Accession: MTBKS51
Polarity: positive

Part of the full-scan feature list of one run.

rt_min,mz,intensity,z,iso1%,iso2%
18.05,481.710,3.7e1,1,39,-
18.07,143.960,7.3e1,-,-,-
18.07,300.889,4.8e1,-,-,-
18.08,297.876,4.8e1,-,-,-
18.08,305.891,3.7e1,-,-,-
18.09,453.767,3.4e1,-,-,-
18.11,169.980,3.9e1,-,-,-
18.11,304.887,5.1e1,-,-,-
18.14,111.969,9.6e1,-,-,-
18.16,112.960,3.5e1,-,-,-
18.20,182.978,1.3e2,-,-,-
18.20,363.778,4.9e1,-,-,-
18.22,130.005,3.4e1,-,-,-
18.24,139.963,7.7e1,-,-,-
18.25,145.934,3.9e1,-,-,-
18.26,363.785,3.2e1,-,-,-
18.27,102.014,4.1e1,-,-,-
18.28,186.955,7.7e1,-,-,-
18.31,263.860,3.5e1,-,-,-
18.32,145.931,4.8e1,-,-,-
18.38,139.963,5.9e1,-,-,-
18.44,102.014,3.1e1,-,-,-
18.48,143.960,5.9e1,-,-,-
18.49,258.882,4.8e1,-,-,-
18.51,182.981,4.3e1,-,-,-
18.55,246.863,4.1e1,-,-,-
18.60,186.954,4.1e1,-,-,-
18.60,159.965,3.2e1,-,-,-
18.60,246.859,4.6e1,-,-,-
18.60,114.965,3.5e1,-,-,-
18.66,142.959,3.8e1,-,-,-
18.70,135.947,5.6e1,-,-,-
18.72,186.960,4.1e1,-,-,-
18.87,130.967,4.7e1,-,-,-
19.16,106.992,3.2e1,-,-,-
19.20,107.950,3.8e1,1,11,13
19.21,145.931,5.4e1,-,-,-
19.26,163.939,3.3e1,-,-,-
19.37,145.937,5.6e1,-,-,-
